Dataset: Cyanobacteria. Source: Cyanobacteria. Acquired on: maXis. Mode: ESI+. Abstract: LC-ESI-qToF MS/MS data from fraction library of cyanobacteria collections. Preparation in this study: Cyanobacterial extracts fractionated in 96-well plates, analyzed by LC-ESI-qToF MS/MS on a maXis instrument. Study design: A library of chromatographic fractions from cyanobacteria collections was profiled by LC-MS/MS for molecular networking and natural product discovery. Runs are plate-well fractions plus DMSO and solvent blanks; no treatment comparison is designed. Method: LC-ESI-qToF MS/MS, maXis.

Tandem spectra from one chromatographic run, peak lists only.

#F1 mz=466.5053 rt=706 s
- 226.951 -- 1000
- 430.275 -- 818
- 463.276 -- 727
- 158.965 -- 662
- 182.188 -- 662
- 357.043 -- 610
- 464.233 -- 584
- 401.269 -- 572
- 242.932 -- 559
- 255.292 -- 545

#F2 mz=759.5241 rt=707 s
- 647.450 -- 1000
- 226.949 -- 420
- 648.448 -- 410
- 535.318 -- 391
- 757.029 -- 262
- 423.196 -- 248
- 756.522 -- 208
- 536.332 -- 191
- 362.923 -- 174
- 270.980 -- 167

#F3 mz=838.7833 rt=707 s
- 226.952 -- 1000
- 634.879 -- 322
- 158.965 -- 254
- 702.860 -- 248
- 566.894 -- 220
- 430.915 -- 196
- 770.848 -- 163
- 362.927 -- 161
- 291.196 -- 136
- 498.902 -- 87

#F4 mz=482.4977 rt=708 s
- 480.517 -- 1000
- 480.548 -- 667
- 254.288 -- 283
- 226.271 -- 246
- 413.272 -- 235
- 441.289 -- 235
- 242.290 -- 185
- 177.023 -- 170
- 255.289 -- 170
- 259.283 -- 156

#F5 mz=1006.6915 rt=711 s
- 226.952 -- 1000
- 430.916 -- 301
- 294.937 -- 290
- 362.924 -- 203
- 702.869 -- 199
- 158.965 -- 151
- 941.324 -- 140
- 329.235 -- 131
- 940.820 -- 129
- 1003.493 -- 124

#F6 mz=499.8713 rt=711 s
- 226.952 -- 1000
- 362.932 -- 219
- 496.573 -- 205
- 158.967 -- 164
- 497.576 -- 133
- 388.854 -- 105
- 184.889 -- 82
- 252.876 -- 78
- 294.935 -- 70
- 228.961 -- 62

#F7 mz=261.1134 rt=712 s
- 178.993 -- 1000
- 259.276 -- 905
- 251.931 -- 746
- 259.020 -- 635
- 49.966 -- 603
- 188.987 -- 603
- 259.112 -- 603
- 233.255 -- 556

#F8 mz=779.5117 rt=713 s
- 497.304 -- 1000
- 226.949 -- 827
- 777.547 -- 741
- 508.146 -- 482
- 430.911 -- 467
- 284.215 -- 439
- 522.594 -- 432
- 743.506 -- 432
- 524.331 -- 388
- 158.962 -- 374

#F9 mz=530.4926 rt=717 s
- 226.953 -- 1000
- 528.552 -- 470
- 158.963 -- 296
- 227.952 -- 296
- 430.911 -- 273
- 498.904 -- 265
- 434.993 -- 245
- 164.000 -- 221
- 528.505 -- 202
- 476.155 -- 198

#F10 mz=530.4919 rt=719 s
- 226.952 -- 1000
- 430.913 -- 252
- 158.966 -- 197
- 528.550 -- 157
- 492.788 -- 151
- 291.151 -- 148
- 527.818 -- 148
- 365.367 -- 142
- 506.402 -- 138
- 484.274 -- 132

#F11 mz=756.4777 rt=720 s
- 226.950 -- 1000
- 686.430 -- 850
- 712.380 -- 827
- 753.552 -- 734
- 430.905 -- 584
- 497.311 -- 578
- 711.381 -- 509
- 754.545 -- 428
- 647.454 -- 399
- 685.434 -- 399

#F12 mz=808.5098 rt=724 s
- 146.118 -- 1000
- 226.951 -- 675
- 200.949 -- 196
- 147.121 -- 178
- 195.003 -- 122
- 498.897 -- 122
- 805.575 -- 122
- 301.146 -- 111
- 378.917 -- 109
- 148.121 -- 107

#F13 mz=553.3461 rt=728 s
- 508.545 -- 1000
- 550.625 -- 393
- 509.547 -- 286
- 254.286 -- 226
- 420.888 -- 182
- 282.312 -- 176
- 226.951 -- 167
- 551.630 -- 165
- 464.523 -- 156
- 551.368 -- 147

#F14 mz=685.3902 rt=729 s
- 226.954 -- 1000
- 634.881 -- 343
- 658.812 -- 264
- 362.927 -- 259
- 200.949 -- 245
- 146.122 -- 236
- 432.908 -- 236
- 447.897 -- 218
- 439.207 -- 208
- 483.009 -- 199

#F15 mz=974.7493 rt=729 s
- 226.951 -- 1000
- 362.923 -- 442
- 466.534 -- 272
- 294.944 -- 235
- 838.844 -- 214
- 430.910 -- 198
- 467.537 -- 198
- 770.848 -- 168
- 634.863 -- 163
- 634.900 -- 158

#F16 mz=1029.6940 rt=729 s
- 522.595 -- 1000
- 1026.721 -- 236
- 362.922 -- 197
- 226.951 -- 193
- 524.601 -- 154
- 494.573 -- 152
- 158.966 -- 148
- 1027.739 -- 146
- 430.906 -- 133
- 523.593 -- 127

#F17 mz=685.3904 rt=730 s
- 683.464 -- 1000
- 683.426 -- 802
- 682.833 -- 557
- 552.507 -- 547
- 479.194 -- 500
- 480.894 -- 500
- 135.121 -- 481
- 173.160 -- 472
- 265.976 -- 472
- 493.305 -- 472

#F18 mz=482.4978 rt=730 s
- 480.520 -- 1000
- 226.251 -- 460
- 254.285 -- 445
- 255.287 -- 332
- 464.518 -- 317
- 464.293 -- 277
- 376.202 -- 252
- 421.479 -- 247
- 283.320 -- 238
- 284.293 -- 238

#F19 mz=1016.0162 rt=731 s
- 508.549 -- 1000
- 509.546 -- 458
- 226.951 -- 277
- 510.592 -- 168
- 510.558 -- 164
- 362.929 -- 146
- 447.906 -- 113
- 270.978 -- 104
- 336.959 -- 102
- 608.890 -- 99

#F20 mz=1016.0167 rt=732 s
- 508.543 -- 1000
- 509.549 -- 404
- 226.953 -- 389
- 510.550 -- 249
- 494.568 -- 141
- 367.126 -- 106
- 841.949 -- 101
- 398.841 -- 99
- 437.873 -- 97
- 294.942 -- 91

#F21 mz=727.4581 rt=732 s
- 685.434 -- 1000
- 686.438 -- 435
- 687.440 -- 230
- 226.950 -- 78
- 727.463 -- 64
- 688.441 -- 48
- 158.964 -- 45
- 362.930 -- 45

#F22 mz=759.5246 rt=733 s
- 757.030 -- 1000
- 756.523 -- 616
- 757.537 -- 456
- 647.448 -- 352
- 535.317 -- 268
- 226.952 -- 176
- 362.927 -- 145
- 744.986 -- 117
- 498.919 -- 108
- 626.849 -- 108

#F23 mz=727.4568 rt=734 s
- 685.435 -- 1000
- 686.434 -- 417
- 687.435 -- 204
- 226.955 -- 101
- 727.457 -- 61

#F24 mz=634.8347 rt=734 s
- 226.952 -- 1000
- 362.927 -- 699
- 158.964 -- 520
- 430.914 -- 396
- 498.898 -- 170
- 631.562 -- 140
- 431.925 -- 117
- 294.940 -- 103
- 566.896 -- 101
- 363.931 -- 100

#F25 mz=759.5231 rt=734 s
- 757.023 -- 1000
- 756.528 -- 838
- 647.442 -- 518
- 757.535 -- 486
- 362.923 -- 198
- 758.023 -- 158
- 535.325 -- 154
- 226.950 -- 152
- 648.460 -- 150
- 353.087 -- 113

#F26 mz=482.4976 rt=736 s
- 480.516 -- 1000
- 480.544 -- 989
- 254.281 -- 628
- 464.519 -- 282
- 465.516 -- 266
- 268.301 -- 205
- 430.899 -- 194
- 371.163 -- 186
- 411.106 -- 186
- 122.006 -- 171

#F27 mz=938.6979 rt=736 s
- 226.952 -- 1000
- 770.844 -- 339
- 362.923 -- 288
- 430.917 -- 215
- 935.552 -- 198
- 702.868 -- 196
- 158.964 -- 175
- 868.520 -- 160
- 498.895 -- 154
- 634.880 -- 137

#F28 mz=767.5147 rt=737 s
- 226.952 -- 1000
- 362.930 -- 296
- 430.914 -- 293
- 566.895 -- 257
- 158.964 -- 249
- 498.907 -- 226
- 634.873 -- 171
- 702.867 -- 101
- 294.943 -- 62
- 508.538 -- 62

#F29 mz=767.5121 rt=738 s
- 226.953 -- 1000
- 498.902 -- 536
- 430.915 -- 473
- 362.930 -- 425
- 566.892 -- 378
- 158.965 -- 362
- 634.879 -- 207
- 294.937 -- 202
- 284.911 -- 126
- 431.920 -- 111

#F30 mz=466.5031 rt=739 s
- 265.963 -- 1000
- 226.958 -- 543
- 158.963 -- 476
- 397.240 -- 389
- 464.299 -- 377
- 214.254 -- 321
- 242.293 -- 321
- 256.962 -- 309
- 353.283 -- 309
- 254.854 -- 284

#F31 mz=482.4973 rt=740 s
- 480.517 -- 1000
- 254.287 -- 798
- 464.520 -- 472
- 255.290 -- 311
- 158.971 -- 221
- 426.182 -- 202
- 163.107 -- 184
- 256.270 -- 176
- 296.321 -- 176
- 305.179 -- 176

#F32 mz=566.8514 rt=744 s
- 362.927 -- 1000
- 226.952 -- 917
- 430.912 -- 523
- 158.965 -- 380
- 294.936 -- 222
- 431.913 -- 134
- 521.593 -- 120
- 228.955 -- 100
- 365.197 -- 92
- 522.547 -- 77

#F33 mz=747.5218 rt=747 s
- 709.380 -- 1000
- 710.383 -- 362
- 711.381 -- 222
